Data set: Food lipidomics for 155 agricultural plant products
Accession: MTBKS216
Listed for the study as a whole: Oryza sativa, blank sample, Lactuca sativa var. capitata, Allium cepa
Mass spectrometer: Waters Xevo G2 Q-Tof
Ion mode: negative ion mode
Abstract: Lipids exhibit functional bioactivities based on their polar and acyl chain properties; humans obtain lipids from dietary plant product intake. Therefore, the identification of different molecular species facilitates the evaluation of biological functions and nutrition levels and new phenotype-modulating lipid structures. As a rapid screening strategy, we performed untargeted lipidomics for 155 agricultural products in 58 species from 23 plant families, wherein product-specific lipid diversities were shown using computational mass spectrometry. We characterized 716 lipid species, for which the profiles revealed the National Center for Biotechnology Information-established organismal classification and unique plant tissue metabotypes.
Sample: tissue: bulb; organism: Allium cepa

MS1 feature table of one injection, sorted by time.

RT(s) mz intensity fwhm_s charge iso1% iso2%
515 221.8453 5.1e2 1 - - -
515 732.4391 2.0e2 3 - - -
516 101.9327 2.6e2 2 - - -
516 158.8942 1.8e2 3 - - -
516 322.7145 5.5e2 2 - - -
516 197.8047 3.4e2 2 - - -
516 727.4049 4.5e2 1 - - -
516 697.4731 4.5e2 3 - - -
516 698.4863 1.9e2 3 - - -
517 187.9416 2.6e2 1 - - -
517 485.2770 3.0e2 2 - - -
518 142.8847 3.0e2 2 - - -
518 673.4652 4.3e2 2 - - -
518 221.8449 2.3e2 2 - - -
518 137.0356 1.8e2 2 - - -
519 219.8483 4.8e2 2 - - -
519 692.4373 4.5e2 3 - - -
519 695.4446 4.2e2 2 - - -
519 286.7538 2.1e2 2 - - -
519 697.4788 2.8e2 2 - - -
520 197.8066 4.9e2 2 - - -
520 320.7183 3.4e2 4 - - -
520 106.0417 2.2e2 6 - - -
521 110.0366 2.3e2 3 - - -
521 697.4904 4.8e2 2 - - -
521 201.9590 3.3e2 2 - - -
522 221.8353 3.1e2 1 - - -
522 101.9366 2.3e2 2 - - -
522 732.4428 2.2e2 3 - - -
522 768.4120 1.9e2 3 - - -
522 320.7147 4.9e2 8 - - -
522 134.0278 2.0e2 2 - - -
522 124.0491 3.2e2 3 - - -
522 226.8990 1.8e2 5 - - -
523 672.4785 3.6e2 3 - - -
524 698.5046 2.6e2 2 - - -
524 137.0079 2.4e2 2 - - -
524 106.0390 1.8e2 2 - - -
524 142.8819 3.2e2 5 - - -
525 789.4035 2.5e2 3 - - -
525 727.4166 1.8e2 1 - - -
525 221.8458 3.8e2 4 - - -
525 255.8191 2.2e2 2 - - -
525 219.8448 3.1e2 3 - - -
525 697.4741 2.4e2 1 - - -
525 110.0366 2.0e2 1 - - -
525 107.0233 1.9e2 2 - - -
527 197.8082 4.3e2 2 - - -
527 199.8048 2.8e2 2 - - -
527 697.4855 3.0e2 3 - - -
527 136.0495 1.9e2 2 - - -
527 695.4788 3.3e2 3 - - -
527 324.7093 2.8e2 1 - - -
528 694.4584 3.6e2 2 - - -
528 123.0577 3.0e2 1 - - -
528 221.8420 2.7e2 2 - - -
529 692.4389 4.6e2 1 - - -
529 219.8434 2.4e2 2 - - -
529 696.4673 2.2e2 4 - - -
529 672.4812 3.7e2 5 1 49 -
529 182.8352 2.4e2 2 - - -
529 101.9347 2.3e2 1 - - -
530 134.0371 3.7e2 2 - - -
530 123.0559 2.3e2 1 - - -
530 100.9379 3.9e2 3 - - -
530 160.8421 2.1e2 2 - - -
530 790.3909 2.1e2 2 - - -
530 699.4947 2.0e2 1 - - -
531 137.0078 3.1e2 3 - - -
531 195.8118 4.8e2 6 - - -
531 187.9404 2.0e2 2 - - -
531 671.4733 6.3e2 2 1 66 -
531 692.4366 5.4e2 4 - - -
532 694.4627 3.0e2 2 - - -
532 110.0346 2.0e2 2 - - -
532 320.7147 4.4e2 2 - - -
532 150.0645 2.3e2 1 - - -
532 144.8892 2.1e2 2 - - -
532 142.8815 4.2e2 1 - - -
532 767.4300 2.7e2 5 - - -
532 169.8768 2.4e2 2 - - -
532 226.8997 2.3e2 3 - - -
533 148.0494 1.8e2 4 - - -
533 146.8791 4.3e2 2 - - -
533 123.0549 2.8e2 2 - - -
533 162.8919 1.9e2 1 - - -
533 696.4926 4.2e2 2 - - -
534 199.8038 3.4e2 2 - - -
534 182.8344 2.0e2 4 - - -
534 144.8802 4.5e2 3 - - -
534 187.9430 2.8e2 3 - - -
535 137.0085 1.8e2 3 - - -
535 142.8810 5.6e2 2 - - -
535 697.4888 3.9e2 2 - - -
536 320.7153 6.0e2 1 - - -
536 692.4467 4.1e2 4 - - -
536 127.0492 2.0e2 2 - - -
536 791.3986 3.0e2 1 - - -
536 134.8942 2.7e2 2 - - -
536 754.4139 2.7e2 5 - - -
536 134.0387 2.2e2 2 - - -
537 673.4742 2.9e2 2 - - -
537 110.0432 2.6e2 2 - - -
537 699.4834 2.0e2 3 - - -
537 146.9658 3.8e2 3 - - -
537 144.9258 4.8e2 2 - - -
537 199.8104 2.0e2 4 - - -
537 692.4372 4.2e2 9 - - -
537 134.0352 2.9e2 1 - - -
537 219.8413 2.6e2 2 - - -
537 485.2831 2.4e2 6 - - -
537 124.0510 2.2e2 3 - - -
537 755.4237 1.9e2 1 - - -
538 695.4745 4.9e2 2 - - -
538 142.8805 4.3e2 2 - - -
538 737.4530 3.7e2 1 - - -
538 322.7181 6.6e2 4 - - -
538 148.0497 2.0e2 2 - - -
539 754.4468 3.4e2 2 - - -
539 199.8060 3.0e2 3 - - -
539 221.8409 2.8e2 3 - - -
539 123.0545 3.0e2 3 - - -
540 150.0636 2.6e2 3 - - -
540 146.9637 3.0e2 2 - - -
540 767.4241 1.9e2 1 - - -
540 106.0403 3.7e2 1 - - -
540 182.8354 1.9e2 2 - - -
540 160.8430 1.8e2 1 - - -
541 756.4458 4.6e2 2 - - -
541 157.9317 1.8e2 2 - - -
541 195.8104 2.9e2 3 - - -
541 727.4075 2.4e2 2 - - -
541 697.4831 3.8e2 2 - - -
541 754.4294 2.1e2 3 - - -
541 696.4770 2.0e2 3 - - -
542 146.9666 2.6e2 2 - - -
542 197.8073 5.5e2 15 - - -
542 174.9537 2.3e2 2 - - -
542 694.4494 4.2e2 2 - - -
542 101.9329 2.8e2 1 - - -
542 324.7113 1.9e2 2 - - -
542 485.2788 5.3e2 2 - - -
542 162.8913 2.8e2 1 - - -
542 148.0508 1.8e2 2 - - -
543 144.8771 4.4e2 2 - - -
543 226.8965 3.3e2 1 - - -
543 789.3888 2.2e2 2 - - -
543 142.8824 4.1e2 2 - - -
543 124.0514 1.9e2 2 - - -
544 320.7156 6.1e2 2 - - -
544 219.8462 3.2e2 3 - - -
544 696.4640 6.7e2 2 - - -
544 127.0520 1.8e2 2 - - -
544 695.4734 3.2e2 2 - - -
545 430.6240 2.3e2 3 - - -
545 195.8129 5.4e2 4 - - -
545 672.4688 6.0e2 4 - - -
545 695.4619 5.0e2 4 - - -
545 789.4024 2.4e2 2 - - -
546 123.0558 2.6e2 4 - - -
546 694.4563 3.0e2 3 - - -
547 142.8778 4.2e2 1 - - -
547 221.8455 2.0e2 2 - - -
547 144.8837 5.0e2 2 - - -
547 199.8021 2.4e2 4 - - -
548 195.8086 5.2e2 3 - - -
548 767.4213 3.1e2 3 - - -
548 124.0509 1.8e2 3 - - -
548 134.0307 2.1e2 1 - - -
548 219.8391 4.1e2 2 - - -
549 320.7113 4.5e2 5 - - -
549 672.4670 4.0e2 3 - - -
549 106.0389 3.6e2 2 - - -
549 142.8814 3.7e2 3 - - -
549 197.8052 2.8e2 2 - - -
549 485.2906 2.6e2 1 - - -
550 199.8047 3.5e2 2 - - -
550 219.8452 3.5e2 7 - - -
550 322.7136 5.3e2 1 - - -
550 148.0509 1.9e2 2 - - -
550 146.9711 2.4e2 2 - - -
551 670.4637 6.0e2 2 - - -
551 324.7064 5.0e2 1 - - -
551 320.7212 3.1e2 2 - - -
551 187.9395 2.7e2 3 - - -
551 101.9318 2.6e2 1 - - -
551 485.2792 2.5e2 1 - - -
552 697.4725 5.2e2 2 - - -
552 197.8074 4.0e2 3 - - -
552 123.0544 2.8e2 2 - - -
552 322.7046 2.6e2 2 - - -
553 733.4515 1.8e2 2 - - -
553 694.4557 4.7e2 4 - - -
553 673.4815 2.8e2 3 - - -
554 195.8108 4.2e2 2 - - -
554 219.8469 3.8e2 6 - - -
554 737.4335 2.9e2 3 - - -
554 318.7191 2.4e2 3 - - -
555 695.4641 5.6e2 8 - - -
555 754.4370 4.0e2 2 - - -
555 670.4615 6.2e2 3 - - -
555 789.3890 2.1e2 3 - - -
555 123.0547 2.5e2 1 - - -
556 430.6280 2.8e2 1 - - -
556 136.0522 2.3e2 5 - - -
556 136.0480 4.1e2 3 - - -
557 110.0431 2.0e2 2 - - -
557 937.5295 2.3e2 3 - - -
557 197.8096 3.8e2 3 - - -
557 123.0537 3.4e2 2 - - -
557 673.4682 2.7e2 3 - - -
557 729.4098 2.6e2 2 - - -
557 182.8353 2.7e2 2 - - -
558 106.0395 4.3e2 1 - - -
558 672.4799 2.4e2 1 - - -
558 255.8229 2.3e2 2 - - -
558 107.0211 2.0e2 2 - - -
558 322.7143 4.9e2 6 - - -
558 187.9384 4.2e2 2 - - -
558 124.0489 1.9e2 1 - - -
559 694.4571 3.6e2 4 - - -
559 127.0520 2.6e2 2 - - -
559 696.4709 3.2e2 4 - - -
559 148.0514 2.4e2 2 - - -
559 261.9960 1.9e2 1 - - -
560 792.4196 2.0e2 2 - - -
560 673.4795 2.3e2 3 - - -
560 737.4272 1.9e2 2 - - -
560 697.4820 4.3e2 1 - - -
560 320.7169 3.7e2 7 - - -
560 136.0535 2.2e2 2 - - -
560 144.8809 5.2e2 2 - - -
560 692.4378 4.5e2 5 - - -
560 160.8379 3.1e2 3 - - -
560 124.0523 2.0e2 4 - - -
561 695.4715 5.5e2 7 - - -
561 789.4041 2.1e2 6 - - -
561 159.9746 3.3e2 2 - - -
561 791.4159 2.6e2 2 - - -
562 696.4761 1.9e2 2 - - -
562 672.4749 3.6e2 4 - - -
562 324.7100 2.9e2 3 - - -
562 199.8049 4.9e2 4 - - -
562 101.9356 2.6e2 2 - - -
562 255.8219 1.8e2 2 - - -
562 197.8104 4.0e2 2 - - -
563 162.8396 2.2e2 2 - - -
563 195.8101 4.5e2 2 - - -
563 157.9325 1.8e2 4 - - -
563 106.0385 4.5e2 1 - - -
563 221.8430 4.0e2 3 - - -
563 767.4236 2.7e2 1 - - -
564 201.9531 3.8e2 2 - - -
564 673.4664 3.3e2 4 - - -
564 1185.9997 2.7e2 2 - - -
564 144.8857 2.6e2 4 - - -
564 142.8771 4.4e2 3 - - -
565 697.4839 2.7e2 4 - - -
565 727.4201 2.3e2 2 - - -
565 127.0553 2.3e2 2 - - -
566 692.4543 2.4e2 2 - - -
566 146.8781 3.4e2 2 - - -
566 1187.0004 2.6e2 2 - - -
566 320.7189 3.2e2 1 - - -
566 756.4702 2.1e2 2 - - -
567 106.0411 3.3e2 5 - - -
567 221.8388 3.0e2 3 - - -
567 737.4313 1.9e2 3 - - -
567 197.8076 6.2e2 8 - - -
567 672.4659 4.2e2 2 - - -
567 199.8018 4.2e2 3 - - -
567 698.4916 1.9e2 3 - - -
567 694.4610 3.1e2 2 - - -
567 754.4309 1.9e2 2 - - -
567 692.4411 4.6e2 4 - - -
567 1101.9298 2.6e2 2 - - -
568 139.0066 1.9e2 5 - - -
569 124.0499 2.4e2 2 - - -
569 732.4323 2.6e2 2 - - -
569 101.9300 3.0e2 2 - - -
569 123.0537 2.0e2 4 - - -
570 134.8976 1.8e2 2 - - -
570 320.7200 4.2e2 1 - - -
570 195.8105 3.8e2 2 - - -
570 432.6306 3.5e2 2 - - -
570 142.8822 3.0e2 6 - - -
570 318.7177 2.2e2 2 - - -
570 789.4023 2.1e2 3 - - -
570 322.7177 2.6e2 2 - - -
570 123.0575 2.6e2 4 - - -
570 789.3917 2.0e2 4 - - -
571 127.0561 2.4e2 2 - - -
571 699.4967 3.1e2 3 - - -
572 197.8095 5.1e2 4 - - -
572 791.4200 2.6e2 3 - - -
572 318.7206 1.8e2 3 - - -
573 219.8436 4.8e2 2 - - -
573 199.8072 3.2e2 2 - - -
573 320.7191 3.3e2 3 - - -
574 123.0554 2.1e2 2 - - -
574 695.4666 5.5e2 1 - - -
574 672.4669 3.1e2 3 - - -
574 767.4278 3.7e2 5 - - -
574 144.8823 4.1e2 7 - - -
574 732.4468 3.0e2 1 - - -
574 134.0325 3.0e2 2 - - -
575 101.9353 2.3e2 1 - - -
575 694.4686 4.4e2 1 - - -
575 142.8842 2.3e2 2 - - -
576 219.8461 3.4e2 3 - - -
576 162.8421 1.9e2 3 - - -
576 187.9414 3.8e2 2 - - -
576 157.9331 2.3e2 3 - - -
577 697.4768 5.3e2 1 - - -
577 133.0444 3.3e2 1 - - -
577 182.8361 2.3e2 4 - - -
577 759.4479 2.0e2 2 - - -
577 670.4477 6.0e2 2 - - -
577 195.8100 4.1e2 2 - - -
577 146.9650 2.9e2 1 - - -
578 134.0356 4.6e2 1 - - -
578 754.4327 3.4e2 2 - - -
578 692.4355 3.8e2 1 - - -
578 320.7162 4.8e2 3 - - -
578 159.9752 2.7e2 2 - - -
579 219.8399 3.1e2 2 - - -
579 693.4519 6.4e2 2 - - -
579 106.0366 3.4e2 2 - - -
579 322.7158 4.6e2 2 - - -
579 257.8185 2.0e2 4 - - -
580 107.0239 3.0e2 2 - - -
580 123.0567 2.8e2 2 - - -
580 692.4144 3.8e2 2 - - -
581 697.4803 3.0e2 2 - - -
581 144.8784 1.9e2 2 - - -
581 197.8061 4.4e2 7 - - -
581 672.4712 4.6e2 2 - - -
581 320.7137 3.5e2 2 - - -
581 729.4198 2.0e2 1 - - -
582 738.4563 1.9e2 2 - - -
582 127.0494 2.8e2 2 - - -
582 106.0428 2.0e2 3 - - -
582 485.2820 2.5e2 2 - - -
583 692.4437 4.2e2 2 - - -
583 324.7168 3.7e2 5 - - -
583 754.4327 3.8e2 2 - - -
583 187.9422 2.8e2 5 - - -
584 318.7186 1.8e2 3 - - -
584 695.4657 5.1e2 6 - - -
584 195.8102 3.8e2 2 - - -
584 140.0396 3.0e2 2 - - -
584 148.0508 2.4e2 2 - - -
585 197.8077 4.0e2 4 - - -
585 695.4554 5.9e2 2 - - -
585 692.4460 4.1e2 3 - - -
585 199.8055 4.1e2 2 - - -
586 159.9790 3.1e2 4 - - -
586 134.0380 2.1e2 4 - - -
586 146.9623 1.9e2 3 - - -
586 195.8097 5.7e2 6 - - -
587 187.9385 5.2e2 3 - - -
587 144.8816 4.7e2 7 - - -
587 485.2800 3.0e2 5 - - -
587 767.4249 2.4e2 3 - - -
587 754.4158 2.3e2 2 - - -
587 672.4719 4.4e2 2 - - -
587 136.0530 2.0e2 2 - - -
587 199.8103 2.3e2 2 - - -
587 182.8350 2.8e2 4 - - -
587 124.0510 2.3e2 2 - - -
587 756.4348 2.2e2 1 - - -
588 953.5203 5.5e2 2 - - -
588 697.4710 3.8e2 2 - - -
588 142.8821 2.8e2 2 - - -
588 127.0500 2.5e2 2 - - -
588 959.5127 2.5e2 2 - - -
588 112.9929 2.0e2 2 - - -
589 169.8787 2.2e2 1 - - -
589 692.4391 4.8e2 2 - - -
589 201.9520 2.4e2 3 - - -
589 791.4231 1.8e2 3 - - -
589 221.8419 2.4e2 3 - - -
589 811.3837 2.0e2 2 - - -
590 123.0572 2.6e2 5 - - -
590 952.5224 3.1e2 2 - - -
590 136.0503 2.7e2 2 - - -
590 754.4206 2.3e2 2 - - -
590 1130.9716 4.3e2 1 - - -
591 694.4520 4.1e2 1 - - -
591 142.8828 3.7e2 2 - - -
591 1129.9607 3.4e2 5 - - -
591 199.8043 2.7e2 3 - - -
591 318.7182 2.2e2 5 - - -
591 148.0491 2.1e2 3 - - -
591 320.7162 4.5e2 10 - - -
591 732.4381 3.0e2 3 - - -
592 322.7157 5.5e2 5 - - -
592 697.4735 3.9e2 3 1 62 -
592 187.9423 2.9e2 3 - - -
592 159.9755 2.1e2 2 - - -
